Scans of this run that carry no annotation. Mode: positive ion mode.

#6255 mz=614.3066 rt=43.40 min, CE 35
strong (>30%): 595.8378 597.1979 574.7302 587.1738
medium (5-30%): 578.0228 534.1788 286.7058 546.2399 264.9477 353.4184 309.2417 572.7144 606.8163 501.5924 495.1472 594.1772 485.6843 528.8475 237.2862 324.2111 411.0427 415.0143

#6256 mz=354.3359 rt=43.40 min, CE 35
strong (>30%): 336.3599 335.7173 308.9141
medium (5-30%): 310.8607 337.2160 349.0398 282.2198 313.2955 295.2647 314.1703 318.1924 339.2007 267.0571 300.2750 154.1484 235.9618 345.7462 101.9787 307.7278 265.7130
weak (<5%): 323.8869 116.1100

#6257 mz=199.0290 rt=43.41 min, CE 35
strong (>30%): 157.9408
medium (5-30%): 82.9855 97.0602 69.0061 120.9781 95.0203 80.9949 111.0959 106.9675 100.0133 93.0146 181.0786 114.0499 128.1360 72.0591 163.1240
weak (<5%): 78.9020

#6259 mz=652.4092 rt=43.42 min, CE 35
strong (>30%): 635.3745

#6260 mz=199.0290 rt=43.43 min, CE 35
strong (>30%): 157.9064
medium (5-30%): 82.9038 97.0166 121.0515 111.0951 95.0554 69.0583 107.0649 181.0483 81.0222 100.0787 92.9637 125.0459
weak (<5%): 128.1720

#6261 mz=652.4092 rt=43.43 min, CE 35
strong (>30%): 635.2928 636.4510
medium (5-30%): 591.3510

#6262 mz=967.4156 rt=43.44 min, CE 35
strong (>30%): 948.7260 795.6553 921.3160
medium (5-30%): 847.0057 892.7810 793.3369 930.6982 939.1407 896.8249 947.0189 825.5594 867.8781

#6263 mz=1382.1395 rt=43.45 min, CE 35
strong (>30%): 1115.5409 919.2363
medium (5-30%): 1345.2386

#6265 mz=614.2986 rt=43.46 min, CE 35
strong (>30%): 596.0954 573.0209 596.9278
medium (5-30%): 464.2517 595.2964 578.2448 402.4271 584.0458 587.1791 555.6830 349.3490 597.5693 287.0029 425.3026 567.4066 507.9664 554.5015 568.8841 559.6749 568.2224 532.9110 552.1609

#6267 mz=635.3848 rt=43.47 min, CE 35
strong (>30%): 617.3421 618.2482
medium (5-30%): 588.6448 456.6778 572.2407 591.4911 425.0587 621.6270 547.2712 626.1982 616.1990 402.2059 598.9490 620.6609 301.3387 221.2634 335.0815 466.0515 380.8892 512.8837 422.7700 592.9965

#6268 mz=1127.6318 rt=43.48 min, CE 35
strong (>30%): 1117.1528 927.5590
medium (5-30%): 1108.8586 1091.9919

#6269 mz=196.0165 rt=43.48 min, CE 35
strong (>30%): 138.0013 154.9299
medium (5-30%): 138.9468 178.0357 177.0560 124.0206 109.9933 151.9935
weak (<5%): 153.1036

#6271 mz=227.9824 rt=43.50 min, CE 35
strong (>30%): 186.9042
medium (5-30%): 210.0766

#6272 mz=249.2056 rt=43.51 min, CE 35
strong (>30%): 173.1343 114.8825 231.1614
medium (5-30%): 117.0051 174.9688 100.9810 193.2028 221.1239
weak (<5%): 189.1261 228.0751

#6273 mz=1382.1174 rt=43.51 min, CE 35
strong (>30%): 1303.9880

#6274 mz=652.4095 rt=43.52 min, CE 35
strong (>30%): 635.2884
medium (5-30%): 636.3549 309.1857
weak (<5%): 607.0061

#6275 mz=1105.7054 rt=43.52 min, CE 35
strong (>30%): 810.5250 937.1904 1096.7750
medium (5-30%): 1033.9540 1086.9949

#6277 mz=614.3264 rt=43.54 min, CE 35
strong (>30%): 597.3572 596.3178
medium (5-30%): 567.9553 572.7696 595.2070 544.0339 568.5712 340.1378 570.4921 462.8989 521.3167 577.4987 375.2178 578.5948 532.2921 443.0972 406.0555 586.4810 404.0764 414.3423 325.0361 488.3422

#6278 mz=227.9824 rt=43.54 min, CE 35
strong (>30%): 186.9359
medium (5-30%): 210.1274

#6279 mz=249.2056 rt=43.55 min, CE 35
strong (>30%): 173.0964 114.9888
medium (5-30%): 231.1655 116.9927 221.1767 175.0428 100.9191 193.1731 207.9189
weak (<5%): 212.9199

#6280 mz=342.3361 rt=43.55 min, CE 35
strong (>30%): 314.3745 324.3890
weak (<5%): 296.3242

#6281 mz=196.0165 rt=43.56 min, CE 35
strong (>30%): 138.0789 154.8876
medium (5-30%): 139.0757 178.0977 151.9692 151.1823 177.1671
weak (<5%): 172.8941

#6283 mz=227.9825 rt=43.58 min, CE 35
strong (>30%): 186.9607
medium (5-30%): 210.1313

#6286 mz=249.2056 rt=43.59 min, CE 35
strong (>30%): 173.0616 114.9188 231.0877
medium (5-30%): 116.9351 174.9352 101.0232 205.0826 207.9949 203.1655
weak (<5%): 221.2104 191.1789 193.1219

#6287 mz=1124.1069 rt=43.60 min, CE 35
strong (>30%): 891.3235 991.2229
medium (5-30%): 880.1830 1122.5566 970.6552 873.3953 992.2528 1105.9485 990.0471

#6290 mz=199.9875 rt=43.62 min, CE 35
strong (>30%): 158.8971

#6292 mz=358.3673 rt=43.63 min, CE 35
strong (>30%): 296.3465 106.0478
medium (5-30%): 102.0723 342.4044 313.3484 317.9114 323.0342 322.3027 280.0605 271.1379 107.0870 255.0100 299.2719 330.1050 336.2893
weak (<5%): 197.0363 288.7567 268.9630 350.0685 295.1869 257.9128 260.9218

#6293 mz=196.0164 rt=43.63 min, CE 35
strong (>30%): 138.0010 154.8539
medium (5-30%): 178.1066 139.1141 151.9972 177.2096
weak (<5%): 184.1690 172.9509 153.1949

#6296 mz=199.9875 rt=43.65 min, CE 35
strong (>30%): 158.8521

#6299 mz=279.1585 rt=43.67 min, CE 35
strong (>30%): 204.9697 148.9845
medium (5-30%): 261.1540 167.0351 238.0195 243.3065
weak (<5%): 201.1169 179.1326

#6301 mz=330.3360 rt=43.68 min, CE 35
strong (>30%): 312.3661
medium (5-30%): 286.3500 106.0820
weak (<5%): 288.9918

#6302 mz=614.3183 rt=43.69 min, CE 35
strong (>30%): 596.2486
medium (5-30%): 595.6098 597.3132 582.7142 604.5662 569.1351 218.9387 521.1953 567.6589 575.9043 287.3119 553.2189 469.2966 405.1301 579.5020 513.7433 487.8912 289.0760 584.1993 570.5864 482.4461 176.9719

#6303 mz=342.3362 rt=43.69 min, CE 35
strong (>30%): 324.3338
medium (5-30%): 296.2657
weak (<5%): 325.2800

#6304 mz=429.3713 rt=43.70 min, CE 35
strong (>30%): 411.4419 393.4222
medium (5-30%): 221.1402 410.7970 235.1945 275.2676 385.3446 387.9136 203.0424 231.2429 329.3173 383.1285 191.1057 243.2544 340.7421 175.1737 173.2046 271.1999 261.2578 273.1830
weak (<5%): 171.1355 355.2928

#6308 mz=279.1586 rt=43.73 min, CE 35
strong (>30%): 204.8900
medium (5-30%): 149.0871 261.2007 167.0840 237.9756
weak (<5%): 221.1089

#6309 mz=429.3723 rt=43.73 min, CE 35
strong (>30%): 411.3821
medium (5-30%): 289.2166 271.2301 235.1827 313.2971
weak (<5%): 383.3899 247.2614 221.0799 177.1036 261.1912 412.3421 179.1693 213.0341

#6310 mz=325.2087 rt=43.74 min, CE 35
strong (>30%): 268.1533 269.2028
medium (5-30%): 307.3630
weak (<5%): 212.1009

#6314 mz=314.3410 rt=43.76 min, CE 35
strong (>30%): 296.3630 286.3513

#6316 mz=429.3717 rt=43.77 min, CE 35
strong (>30%): 411.4099 393.4255
medium (5-30%): 221.1326 235.1388 383.2546 289.3157 359.4194 340.9926 275.2099 243.1444 247.1173 369.4122 199.0580 161.0653 371.3287 217.2625 175.1652 261.1624
weak (<5%): 173.1218 414.3506 388.0606 253.2243

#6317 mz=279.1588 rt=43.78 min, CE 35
strong (>30%): 204.9228 148.9772
medium (5-30%): 261.1870 237.9380 166.9890
weak (<5%): 251.1855 219.0613

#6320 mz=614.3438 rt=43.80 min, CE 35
strong (>30%): 596.1782
medium (5-30%): 597.2098 521.8192 567.9266 570.3387 602.3605 591.9412 595.0688 537.1886 527.7922 265.3102 573.1995 417.7833 588.6063 529.2010 573.9613 551.9555 491.5813 357.0938 425.2513 286.7444
weak (<5%): 590.1463

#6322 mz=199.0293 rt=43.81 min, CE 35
strong (>30%): 157.8977
medium (5-30%): 96.9676 83.0782 106.9402 68.9921 95.0104 121.0064 111.0403 81.1174 93.0492 181.1052 100.1085 128.1110 114.0317 72.0016
weak (<5%): 78.8933 67.0205 163.1323

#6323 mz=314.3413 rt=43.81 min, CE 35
strong (>30%): 296.3607 286.3438
weak (<5%): 272.8619

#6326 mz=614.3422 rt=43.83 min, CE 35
strong (>30%): 596.2574 470.1223 579.1743
medium (5-30%): 521.1980 568.0601 597.3140 468.0618 248.9904 573.8200 411.3336 463.1547 573.1689 265.2527 313.9538 237.1498 509.5058 418.1757 371.3463 501.3501 464.2976 535.2091 508.2924

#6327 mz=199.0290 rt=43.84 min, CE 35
strong (>30%): 157.8867
medium (5-30%): 82.9655 97.0811 121.0006 106.9515 95.0095 111.0792 93.0450 68.9982 80.9681 181.1807 114.0515 99.9212 128.1047 125.0810
weak (<5%): 79.0361

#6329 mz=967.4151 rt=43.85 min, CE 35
strong (>30%): 949.0516 922.6285
medium (5-30%): 945.7285 653.2889 931.0107 853.9551 843.6439 739.1541 938.6354 418.3878 893.9036 706.8438 951.6692 605.3875 949.7953
weak (<5%): 887.0255

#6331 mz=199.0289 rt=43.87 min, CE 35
strong (>30%): 157.9790
medium (5-30%): 97.0722 83.0707 81.0599 99.9710 121.0509 181.1634 111.1314 93.0536 106.9881 68.9324 95.0073 128.1657 114.1498 180.2294 125.0263 78.9010 86.0842
weak (<5%): 67.0603 163.1290 135.1698 72.0559

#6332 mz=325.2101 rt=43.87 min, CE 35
strong (>30%): 269.2573 268.2076
medium (5-30%): 307.1966

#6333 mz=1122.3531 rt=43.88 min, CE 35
strong (>30%): 990.1140 878.2399
medium (5-30%): 991.1917 890.2997 879.1909 790.2408 1075.7362 778.3790 1083.6484

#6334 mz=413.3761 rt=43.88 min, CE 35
strong (>30%): 395.4565
medium (5-30%): 394.8229 301.1883 241.3020 297.3246 255.1335

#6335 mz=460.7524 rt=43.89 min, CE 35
strong (>30%): 443.3097 442.2249 419.2503 310.3422
medium (5-30%): 415.1443 446.9338 424.1703 425.5067 431.1940 199.1619 420.0418 414.3737 402.3972 401.3604 338.8475 416.9451 293.3360 205.1991 429.3319 372.2325 354.4224 338.0845

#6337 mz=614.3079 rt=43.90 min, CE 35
strong (>30%): 597.3163 596.1810 567.8221
medium (5-30%): 521.1456 595.3864 590.9897 465.3636 578.3871 598.9981 470.0419 517.6016 573.2304 561.6761 589.9755 379.1917 208.1630 541.4139 407.1937 570.6667
weak (<5%): 334.3965 478.2048 464.0214

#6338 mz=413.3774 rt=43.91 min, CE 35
strong (>30%): 395.4361
medium (5-30%): 301.2068 255.2474 231.1137 275.3448 187.2026 212.8811 159.1783
weak (<5%): 385.4221 145.1616

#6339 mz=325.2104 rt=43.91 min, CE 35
strong (>30%): 269.2143 268.1488
medium (5-30%): 307.2032
weak (<5%): 212.0463

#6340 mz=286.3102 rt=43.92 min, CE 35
strong (>30%): 268.2870
medium (5-30%): 245.1505 171.1563
weak (<5%): 240.0912 244.2491 198.0331

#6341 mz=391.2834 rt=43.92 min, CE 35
strong (>30%): 148.9847 374.2694 149.9535 373.3980
medium (5-30%): 280.0392 350.9461 166.9422 356.6861 215.0421 348.9850 279.0662 346.1573 377.0631 264.2797 311.0914 319.1801 213.1719 262.3246 375.1031 318.1006 371.4367 363.1480

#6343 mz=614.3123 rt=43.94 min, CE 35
strong (>30%): 596.2414 597.1371
medium (5-30%): 595.2549 568.9569 572.2983 521.4518 577.8209 510.3124 578.8144 547.1266 535.2521 541.0790 488.9731 568.0137 232.8387 551.4178 427.0590 256.9817 525.5367 555.5953 597.8288 536.9026

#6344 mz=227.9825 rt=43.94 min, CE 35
strong (>30%): 186.9152
medium (5-30%): 210.1106

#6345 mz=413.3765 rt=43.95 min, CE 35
strong (>30%): 395.3631
medium (5-30%): 385.3438 301.2810 213.1464 287.2826
weak (<5%): 241.2451 147.1409 283.2299 398.0631 372.0439

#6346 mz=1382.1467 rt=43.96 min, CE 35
strong (>30%): 1282.9716 1339.4807 1344.8781

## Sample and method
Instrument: LTQ-FT (Thermo Fisher Scientific)
Run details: blank injection
Data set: LC-MS analysis of parsley
Repository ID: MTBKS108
